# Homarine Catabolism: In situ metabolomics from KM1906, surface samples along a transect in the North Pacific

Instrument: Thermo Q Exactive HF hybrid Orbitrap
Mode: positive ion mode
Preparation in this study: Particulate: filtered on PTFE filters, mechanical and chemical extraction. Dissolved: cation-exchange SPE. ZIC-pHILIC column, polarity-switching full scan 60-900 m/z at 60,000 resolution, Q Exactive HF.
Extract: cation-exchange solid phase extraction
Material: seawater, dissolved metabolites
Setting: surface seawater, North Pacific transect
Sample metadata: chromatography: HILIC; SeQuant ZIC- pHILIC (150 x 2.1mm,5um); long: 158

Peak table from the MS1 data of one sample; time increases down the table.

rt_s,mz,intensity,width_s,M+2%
95,250.201,2.1e4,7,-
96,316.212,1.3e5,11,-
96,267.195,1.2e5,9,-
96,213.149,8.8e4,12,-
96,185.154,8.7e4,10,-
96,239.164,7.4e4,16,-
96,313.996,7.3e4,12,-
96,296.207,7.2e4,7,-
96,250.165,7.2e4,8,-
96,258.206,7.2e4,16,-
96,280.176,6.0e4,14,-
96,236.164,6.0e4,7,-
96,251.164,5.9e4,18,-
96,205.144,5.9e4,12,-
96,222.170,5.8e4,13,-
96,274.165,5.1e4,16,-
96,302.196,5.0e4,16,-
96,105.043,4.8e4,14,-
96,293.196,4.8e4,9,-
96,167.143,4.2e4,11,-
96,266.160,4.1e4,13,-
96,207.018,3.9e4,60,-
96,189.149,3.8e4,7,-
96,270.207,3.7e4,19,-
96,354.099,3.5e4,16,-
96,160.023,3.4e4,12,-
96,243.123,2.8e4,6,-
96,248.149,2.3e4,7,-
96,195.123,2.2e4,8,-
97,171.138,1.2e5,10,-
97,209.154,1.0e5,20,-
97,225.149,9.3e4,16,-
97,280.212,9.0e4,9,-
97,199.133,8.3e4,11,-
97,288.181,7.2e4,15,-
97,91.042,6.3e4,16,-
97,314.233,5.8e4,15,-
97,223.169,5.1e4,15,-
97,156.150,4.7e4,35,-
97,159.030,4.7e4,16,-
97,211.169,4.6e4,16,-
97,391.961,4.5e4,9,-
97,246.134,4.3e4,11,-
97,254.139,3.6e4,12,-
97,202.180,3.5e4,16,-
97,186.185,3.4e4,9,-
97,308.207,3.2e4,13,-
97,191.143,3.2e4,7,-
97,219.174,3.0e4,9,-
97,233.154,2.9e4,9,-
97,493.327,2.5e4,9,-
97,215.128,2.1e4,6,-
98,165.091,1.3e5,17,-
98,216.160,1.2e5,11,-
98,221.138,1.2e5,9,-
98,157.122,1.1e5,9,-
98,98.985,1.1e5,10,-
98,87.045,7.8e4,19,-
98,272.143,6.7e4,10,-
98,153.128,6.6e4,25,-
98,316.189,5.7e4,13,-
98,179.107,4.6e4,16,-
98,223.133,3.5e4,11,-
98,324.238,3.0e4,7,-
98,155.047,3.0e4,5,-
99,221.154,6.8e4,16,-
99,192.123,6.2e4,10,-
99,99.045,4.0e4,16,-
99,140.011,3.7e4,7,-
99,469.938,3.2e4,7,-
99,179.143,3.2e4,10,-
100,175.097,4.9e4,8,-
100,255.102,4.0e4,4,-
100,261.110,3.7e4,6,-
100,253.143,2.9e4,5,-
101,266.196,1.2e5,8,-
101,252.217,1.0e5,7,-
101,172.170,8.8e4,10,-
101,249.170,8.4e4,8,-
101,346.223,6.8e4,16,-
101,97.040,6.7e4,26,-
101,216.123,5.9e4,9,-
101,240.181,5.8e4,13,-
101,135.081,4.9e4,16,-
101,203.107,4.0e4,6,-
101,298.238,3.9e4,11,-
101,147.117,3.8e4,6,-
101,233.175,3.7e4,9,-
101,168.110,3.6e4,8,-
101,236.149,3.4e4,10,-
101,282.191,3.4e4,9,-
101,142.996,3.3e4,7,-
101,192.102,3.2e4,5,-
102,250.051,1.2e5,8,-
102,183.138,1.2e5,10,-
102,197.154,9.7e4,10,-
102,177.149,9.5e4,6,-
102,261.143,9.3e4,17,-
102,287.179,8.4e4,11,-
102,233.112,8.0e4,23,-
102,309.227,7.7e4,11,-
102,326.254,6.8e4,9,-
102,260.186,6.6e4,15,-
102,362.170,6.6e4,9,-
102,77.039,6.4e4,16,-
102,246.207,6.4e4,8,-
102,235.169,6.0e4,14,-
102,193.122,5.5e4,13,-
102,226.200,5.3e4,16,-
102,215.164,5.3e4,14,-
102,237.091,5.1e4,8,-
102,256.191,4.8e4,16,-
102,237.185,4.8e4,12,-
102,177.091,4.7e4,13,-
102,260.222,4.6e4,10,-
102,336.326,4.2e4,87,-
102,330.228,3.3e4,13,-
102,193.002,3.2e4,23,-
102,262.201,3.2e4,9,-
103,200.128,1.3e5,14,-
103,174.113,1.1e5,7,-
103,155.070,9.6e4,8,-
103,129.091,8.9e4,4,-
103,237.149,8.8e4,16,-
103,157.086,8.7e4,10,-
103,164.128,7.6e4,4,-
103,288.217,7.2e4,11,-
103,197.117,7.2e4,11,-
103,187.097,6.6e4,12,-
103,232.191,6.4e4,17,-
103,227.128,6.1e4,13,-
103,199.170,5.6e4,25,-
103,302.233,5.5e4,12,-
103,199.097,4.7e4,14,-
103,227.323,4.5e4,10,-
103,189.091,4.5e4,6,-
103,304.212,4.3e4,10,-
103,272.222,4.2e4,12,-
103,219.048,3.9e4,11,-
103,241.144,3.7e4,20,-
103,191.107,3.6e4,9,-
103,264.160,3.5e4,6,-
103,270.170,3.4e4,14,-
103,248.164,3.4e4,16,-
103,300.181,2.8e4,13,-
104,268.212,1.3e5,8,-
104,274.201,1.0e5,17,-
104,233.078,7.7e4,6,-
104,244.155,6.6e4,16,-
104,119.086,5.9e4,31,-
104,316.248,5.3e4,10,-
104,242.175,5.0e4,12,-
104,127.112,4.6e4,23,-
104,294.191,4.2e4,16,-
104,188.107,3.7e4,8,-
104,178.986,3.7e4,18,-
104,71.050,3.5e4,13,-
104,288.290,3.4e4,11,-
104,292.212,3.2e4,6,-
104,276.217,3.0e4,6,-
104,145.122,8.0e4,7,-
104,261.121,6.9e4,27,-
104,170.154,6.6e4,16,-
104,290.232,6.6e4,8,-
104,236.186,6.5e4,7,-
104,178.123,6.1e4,25,-
104,209.117,4.9e4,14,-
104,121.065,4.1e4,10,-
104,231.159,4.1e4,12,-
104,82.053,4.1e4,109,-
104,150.128,3.8e4,12,-
104,151.075,3.8e4,17,-
104,93.045,3.8e4,45,-
104,273.254,3.4e4,20,-
104,298.202,3.1e4,16,-
104,243.159,2.8e4,14,-
105,241.228,1.2e5,10,-
105,89.071,1.2e5,9,-
105,182.081,1.0e5,6,-
105,141.113,9.1e4,51,-
105,145.134,8.9e4,8,-
105,123.044,8.3e4,8,-
105,227.164,8.1e4,18,-
105,133.101,6.7e4,15,-
105,135.117,5.7e4,28,-
105,237.196,5.3e4,12,-
105,254.223,4.9e4,9,-
105,141.055,4.8e4,5,-
105,173.117,4.6e4,16,-
105,113.060,4.3e4,23,-
105,400.888,4.1e4,21,-
105,169.134,3.2e4,5,-
105,312.217,3.0e4,13,-
106,150.091,9.6e4,16,-
106,258.170,7.8e4,18,-
106,91.030,7.4e4,122,-
106,164.107,7.3e4,15,-
106,226.144,7.1e4,27,-
106,140.071,7.0e4,6,-
106,181.086,6.6e4,10,-
106,194.175,6.2e4,6,-
106,247.111,5.8e4,6,-
106,316.097,5.6e4,12,-
106,195.102,5.2e4,11,-
106,190.144,5.0e4,9,-
106,227.317,4.5e4,34,-
106,392.288,4.2e4,125,-
106,174.149,4.1e4,7,-
106,178.086,4.1e4,11,-
106,177.127,4.1e4,20,-
106,229.144,4.0e4,22,-
106,142.004,3.8e4,17,-
106,72.045,3.7e4,13,-
106,239.212,3.1e4,6,-
106,111.067,2.8e4,7,-
107,172.146,9.3e4,7,-
107,137.096,7.7e4,17,-
107,290.196,7.1e4,14,-
107,164.071,4.1e4,8,-
107,201.149,3.8e4,8,-
107,113.096,3.7e4,10,-
108,232.154,6.5e4,24,-
108,165.102,5.6e4,9,-
108,146.118,4.3e4,13,-
108,124.112,4.2e4,6,-
108,381.348,3.5e4,7,-
108,708.512,3.1e4,10,-
109,230.139,1.2e5,19,-
109,331.215,9.5e4,10,-
109,379.332,8.3e4,9,-
109,432.281,8.0e4,9,-
109,93.022,5.9e4,99,-
109,155.118,4.7e4,7,-
109,204.123,4.6e4,20,-
109,217.191,4.3e4,6,-
109,252.144,4.1e4,5,-
109,276.181,3.9e4,26,-
109,151.097,3.7e4,6,-
109,212.128,3.7e4,26,-
109,175.075,3.6e4,6,-
109,276.102,3.5e4,7,-
109,206.118,3.1e4,12,-
110,121.101,1.2e5,30,-
110,179.092,1.2e5,5,-
110,223.154,9.2e4,8,-
110,220.133,7.0e4,66,-
110,176.107,6.9e4,11,-
110,287.162,6.5e4,16,-
110,159.102,6.5e4,9,-
110,242.223,6.5e4,12,-
110,166.123,6.4e4,17,-
110,332.220,5.8e4,8,-
110,214.144,5.7e4,38,-
110,99.081,4.9e4,21,-
110,208.133,4.8e4,25,-
110,184.820,4.5e4,7,-
110,183.523,3.9e4,8,-
110,158.097,3.4e4,4,-
110,206.037,2.7e4,5,-
111,324.077,1.2e5,26,-
111,218.175,8.0e4,11,-
111,67.042,4.8e4,25,-
111,119.090,4.7e4,15,-
111,292.097,4.5e4,15,-
111,213.112,4.5e4,23,-
111,252.102,4.3e4,16,-
111,400.109,3.2e4,6,-
112,182.118,9.2e4,34,-
112,186.149,7.6e4,25,-
112,138.055,7.0e4,8,-
112,186.091,6.2e4,24,-
112,147.080,5.3e4,20,-
112,133.085,4.0e4,7,-
113,134.090,1.2e5,11,-
113,347.243,1.2e5,10,-
113,256.144,9.1e4,8,-
113,159.113,8.3e4,7,-
113,62.982,6.6e4,19,-
113,346.175,6.3e4,13,-
113,161.060,4.5e4,5,-
113,156.081,4.4e4,9,-
113,224.128,3.0e4,5,-
114,128.954,1.3e5,20,-
114,93.070,6.3e4,36,-
114,81.071,5.7e4,35,-
114,160.133,4.9e4,20,-
114,302.185,4.9e4,8,-
115,122.060,1.2e5,6,-
115,139.112,1.2e5,17,-
115,127.076,6.2e4,28,-
115,185.137,4.8e4,8,-
115,181.065,3.5e4,5,-
115,217.069,3.1e4,7,-
115,144.081,3.0e4,8,-
115,204.066,8.8e4,10,-
115,345.169,8.4e4,7,-
115,199.087,6.8e4,11,-
115,290.269,5.3e4,124,-
115,210.134,4.7e4,12,-
115,436.343,4.7e4,29,-
115,313.996,4.2e4,10,-
115,235.087,4.0e4,11,-
115,288.290,3.1e4,9,-
115,132.121,2.8e4,8,-
116,116.071,1.1e5,8,-
116,150.113,7.4e4,5,-
116,290.081,6.8e4,17,-
116,121.029,6.7e4,7,-
116,239.089,5.2e4,16,-
116,168.066,5.1e4,14,-
116,348.248,5.0e4,8,-
116,224.186,4.2e4,5,-
116,300.102,4.2e4,13,-
116,183.149,3.5e4,10,-
116,171.092,3.5e4,6,-
116,298.157,3.3e4,10,-
116,222.149,3.2e4,8,-
116,193.134,3.2e4,6,-
116,302.081,2.5e4,6,-
117,207.092,1.2e5,14,-
117,154.086,1.2e5,10,-
117,196.155,1.2e5,5,-
117,264.102,1.1e5,15,-
117,93.041,5.6e4,115,-
117,315.149,5.6e4,5,-
117,251.991,4.0e4,18,-
117,187.144,3.9e4,15,-
117,318.076,3.8e4,20,-
117,354.099,3.4e4,5,-
118,229.155,1.1e5,8,-
118,283.175,8.7e4,7,-
118,225.110,7.6e4,8,-
118,209.138,5.6e4,15,-
119,152.107,7.0e4,19,-
119,103.076,5.3e4,12,-
119,207.018,4.5e4,23,-
120,85.065,9.2e4,8,-
120,138.113,8.1e4,5,-
120,130.065,6.8e4,10,-
120,228.102,5.9e4,18,-
120,131.086,3.9e4,7,-
120,150.085,3.8e4,5,-
120,292.212,3.5e4,5,-
120,384.359,3.3e4,9,-
121,220.154,1.1e5,9,-
121,148.039,7.2e4,8,-
121,279.134,5.9e4,8,-
121,260.186,4.2e4,15,-
121,199.144,4.0e4,15,-
122,213.055,7.7e4,13,-
122,174.091,6.4e4,15,-
122,218.045,4.2e4,9,-
122,215.045,3.6e4,8,-
122,293.064,3.2e4,5,-
122,138.085,3.0e4,5,-
123,111.044,1.3e5,5,-
123,324.217,3.0e4,12,-
124,208.087,5.8e4,15,-
125,513.135,7.7e4,6,-
125,246.207,7.6e4,12,-
125,286.012,7.4e4,9,-
125,146.980,6.3e4,31,-
125,279.159,4.5e4,125,-
125,466.982,4.1e4,5,-
125,155.070,3.8e4,11,-
125,157.084,7.0e4,5,-
125,369.135,5.2e4,24,-
125,153.102,4.9e4,15,-
125,208.016,4.5e4,9,-
125,215.139,3.9e4,15,-
125,218.175,2.7e4,4,-
126,291.137,1.1e5,5,-
126,274.086,1.0e5,15,-
126,189.113,5.9e4,38,-
126,98.985,5.7e4,16,-
126,250.070,5.5e4,15,-
126,304.061,5.2e4,6,-
126,262.086,4.9e4,9,-
126,185.129,4.7e4,9,-
127,182.139,1.1e5,5,-
127,211.144,1.1e5,8,-
127,435.090,6.4e4,4,-
127,177.112,6.0e4,4,-
127,274.213,4.1e4,5,-
127,302.101,4.1e4,14,-
128,212.165,1.1e5,9,-
128,240.181,1.0e5,5,-
128,520.355,1.0e5,7,-
128,244.986,9.3e4,9,-
128,143.118,9.1e4,7,-
128,265.069,9.1e4,20,-
128,490.058,7.8e4,6,-
128,343.296,6.4e4,26,-
128,451.426,5.5e4,5,-
128,364.072,5.1e4,4,-
128,303.077,4.4e4,11,-
128,73.077,4.1e4,14,-
128,173.137,3.6e4,9,-
128,193.002,3.0e4,17,-
129,163.039,1.1e5,7,-
